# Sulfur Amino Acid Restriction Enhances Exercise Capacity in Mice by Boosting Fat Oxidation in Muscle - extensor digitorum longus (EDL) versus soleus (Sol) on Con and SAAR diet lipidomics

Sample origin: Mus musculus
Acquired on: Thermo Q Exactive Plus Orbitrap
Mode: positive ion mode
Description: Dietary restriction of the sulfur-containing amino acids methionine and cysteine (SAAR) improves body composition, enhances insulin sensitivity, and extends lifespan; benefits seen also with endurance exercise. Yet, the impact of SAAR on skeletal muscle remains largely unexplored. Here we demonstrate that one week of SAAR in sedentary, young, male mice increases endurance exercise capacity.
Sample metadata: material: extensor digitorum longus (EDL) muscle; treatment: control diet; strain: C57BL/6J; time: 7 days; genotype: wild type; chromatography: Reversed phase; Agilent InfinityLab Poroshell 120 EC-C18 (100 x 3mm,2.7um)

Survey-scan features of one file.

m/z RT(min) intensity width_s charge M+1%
363.156 10.90 4.1e5 10 1 25
468.228 10.90 3.8e5 8 1 29
421.292 10.90 3.6e5 7 - -
397.307 10.90 3.5e5 11 - -
794.155 10.90 3.4e5 10 - -
293.208 10.90 3.4e5 10 - -
311.234 10.90 3.1e5 8 - -
395.291 10.90 3.0e5 10 - -
321.239 10.90 2.8e5 10 - -
405.333 10.90 2.8e5 8 - -
471.214 10.90 2.6e5 13 - -
407.313 10.90 2.4e5 10 - -
365.266 10.90 2.1e5 10 - -
269.099 10.90 2.1e5 11 - -
705.637 10.90 2.1e5 13 - -
734.097 10.90 2.0e5 7 - -
395.225 10.90 1.7e5 301 - -
478.410 10.90 1.6e5 6 - -
707.605 10.90 1.6e5 10 1 58
721.585 10.90 1.6e5 17 1 53
531.271 10.90 1.6e5 10 - -
304.261 10.90 1.6e5 6 - -
343.295 10.90 1.5e5 10 - -
371.315 10.90 1.5e5 10 - -
309.203 10.90 1.5e5 7 - -
513.304 10.90 1.5e5 17 - -
485.272 10.90 1.5e5 180 - -
792.576 10.93 8.9e5 11 1 45
674.287 10.93 5.4e5 31 1 34
443.220 10.93 4.5e5 8 1 28
406.310 10.93 4.2e5 11 - -
475.412 10.93 2.9e5 8 - -
393.297 10.93 2.5e5 8 - -
815.561 10.93 2.2e5 8 - -
980.609 10.93 1.9e5 15 1 62
596.524 10.93 1.7e5 69 - -
522.488 10.93 1.5e5 18 - -
360.293 10.93 1.4e5 14 - -
964.614 10.95 1.1e6 8 1 71
315.231 10.95 8.1e5 10 1 24
860.541 10.95 6.9e5 10 1 55
969.569 10.95 3.7e5 8 1 67
640.536 10.97 9.1e5 11 1 40
457.286 10.97 4.4e5 8 1 34
273.257 10.97 2.5e5 13 - -
402.321 11.00 2.2e5 10 - -
305.247 11.00 2.1e5 47 - -
544.392 11.00 1.8e5 7 - -
440.446 11.00 1.7e5 15 - -
822.564 11.02 7.0e5 11 1 43
423.419 11.02 5.2e5 11 1 32
526.483 11.02 3.9e5 18 1 36
375.181 11.02 2.4e5 10 - -
457.367 11.02 1.6e5 83 - -
596.561 11.04 1.6e5 17 - -
407.388 11.07 6.0e5 11 1 28
820.548 11.07 5.2e5 21 1 47
557.209 11.07 2.3e5 10 - -
312.326 11.09 2.8e5 10 - -
810.491 11.11 3.6e5 10 1 50
329.247 11.11 2.0e5 11 - -
452.446 11.11 2.0e5 13 - -
528.498 11.11 1.7e5 17 - -
424.414 11.11 1.5e5 10 - -
814.559 11.14 9.5e5 10 1 42
596.509 11.14 9.4e5 10 1 34
616.449 11.14 8.0e5 9 1 37
602.433 11.14 4.4e5 9 1 37
772.548 11.14 3.1e5 11 1 43
628.449 11.14 2.7e5 9 1 49
630.465 11.14 2.7e5 9 - -
552.535 11.14 2.2e5 33 - -
430.352 11.14 2.1e5 11 - -
646.460 11.14 1.9e5 9 - -
421.440 11.14 1.7e5 16 - -
551.326 11.14 1.7e5 9 - -
386.379 11.16 6.6e5 10 1 20
474.430 11.16 1.4e5 62 - -
319.299 11.18 4.4e5 13 - -
358.307 11.18 3.4e5 10 - -
331.299 11.18 3.3e5 74 - -
555.889 11.18 2.8e5 27 - -
468.382 11.18 2.2e5 7 - -
379.356 11.18 2.1e5 85 - -
376.318 11.18 1.9e5 9 - -
841.578 11.18 1.9e5 24 - -
592.566 11.18 1.5e5 37 - -
505.461 11.21 2.9e5 17 1 30
816.574 11.21 2.5e5 16 1 49
595.941 11.21 2.4e5 25 - -
580.433 11.21 1.8e5 10 - -
670.459 11.21 1.5e5 30 1 53
535.883 11.23 3.2e5 23 - -
437.446 11.23 2.3e5 7 - -
533.884 11.23 2.0e5 16 - -
341.283 11.23 1.8e5 71 - -
402.336 11.26 2.0e5 11 - -
435.419 11.28 1.4e6 10 1 26
571.354 11.28 8.8e5 34 1 36
796.512 11.28 3.7e5 17 1 52
658.459 11.28 2.3e5 30 - -
522.524 11.28 1.5e5 13 - -
508.509 11.28 1.4e5 11 - -
776.232 11.30 9.0e5 9 1 64
552.483 11.30 8.0e5 10 1 31
967.633 11.30 2.6e5 14 1 38
796.548 11.30 1.6e5 20 - -
409.403 11.33 3.1e5 14 1 33
433.415 11.35 1.4e6 9 1 30
459.430 11.35 9.2e5 10 1 32
459.417 11.35 6.7e5 10 1 26
524.540 11.35 5.9e5 9 1 37
382.307 11.35 5.1e5 10 - -
489.427 11.35 4.5e5 10 1 31
461.446 11.35 3.9e5 10 1 33
467.445 11.35 3.1e5 10 1 31
405.383 11.35 2.6e5 9 - -
566.550 11.35 2.0e5 14 - -
324.326 11.35 1.7e5 10 - -
484.472 11.35 1.5e5 14 - -
644.443 11.35 1.5e5 33 - -
426.430 11.35 1.5e5 14 - -
536.540 11.37 6.3e5 10 1 42
510.524 11.37 6.1e5 9 1 41
482.493 11.37 4.5e5 11 1 37
343.299 11.37 3.3e5 99 - -
594.582 11.40 6.7e5 14 1 43
580.566 11.40 4.3e5 14 1 35
642.210 11.40 3.7e5 10 1 55
608.597 11.40 2.4e5 16 1 45
606.582 11.40 1.9e5 18 - -
537.487 11.40 1.5e5 16 - -
507.477 11.42 8.0e5 14 1 41
524.503 11.42 7.8e5 14 1 33
298.310 11.42 6.4e5 9 1 20
836.542 11.42 2.3e5 11 1 39
372.325 11.44 2.0e5 8 - -
822.527 11.44 2.0e5 17 1 55
498.451 11.44 1.9e5 31 - -
453.466 11.44 1.6e5 11 - -
518.383 11.44 1.5e5 11 - -
450.357 11.47 9.3e5 11 1 32
429.239 11.47 7.5e5 8 1 24
261.148 11.47 4.0e5 8 - -
449.337 11.47 3.3e5 11 - -
480.368 11.47 3.3e5 11 1 24
495.269 11.47 2.5e5 11 - -
536.394 11.47 2.3e5 13 - -
391.036 11.47 2.2e5 8 - -
391.529 11.47 2.1e5 13 - -
520.436 11.47 1.9e5 10 - -
522.379 11.47 1.8e5 13 - -
980.608 11.47 1.8e5 11 - -
481.415 11.47 1.6e5 10 1 48
473.337 11.47 1.6e5 6 - -
408.325 11.49 7.2e5 10 1 37
508.457 11.49 6.1e5 11 1 37
495.430 11.49 2.8e5 11 1 45
422.326 11.49 2.1e5 11 - -
400.341 11.49 1.9e5 10 - -
444.368 11.52 2.6e5 14 1 30
357.299 11.52 1.8e5 11 - -
550.410 11.52 1.8e5 10 - -
405.372 11.52 1.6e5 117 - -
596.222 11.52 1.6e5 8 - -
783.574 11.54 3.2e5 7 1 48
950.635 11.54 3.2e5 16 1 50
470.420 11.56 5.2e5 10 1 29
444.404 11.56 1.9e5 11 - -
393.296 11.59 6.4e5 9 1 27
259.190 11.59 2.8e5 10 - -
416.373 11.59 2.8e5 9 - -
458.420 11.59 1.9e5 10 - -
748.548 11.59 1.6e5 11 - -
378.230 11.61 2.7e5 10 - -
780.517 11.61 2.3e5 16 1 50
374.326 11.63 2.1e5 10 - -
582.545 11.66 3.0e5 21 - -
312.326 11.68 1.2e6 19 1 23
367.356 11.68 3.4e5 52 - -
808.548 11.68 3.3e5 10 1 42
320.175 11.68 3.0e5 10 - -
360.168 11.68 2.5e5 10 - -
464.431 11.71 4.3e5 10 - -
658.292 11.71 1.5e5 9 - -
814.559 11.73 4.6e5 10 1 49
519.513 11.73 2.5e5 10 1 45
616.613 11.73 1.6e5 10 1 42
575.305 11.75 3.8e5 10 1 40
818.590 11.75 3.2e5 19 1 41
662.410 11.75 2.3e5 9 1 31
345.315 11.78 3.0e5 99 - -
542.478 11.80 3.3e5 13 1 37
381.314 11.80 2.1e5 9 - -
386.341 11.80 1.7e5 17 - -
352.357 11.80 1.7e5 9 - -
361.346 11.83 2.3e5 49 - -
453.430 11.83 2.1e5 11 - -
774.564 11.83 1.7e5 21 1 49
385.346 11.83 1.7e5 10 - -
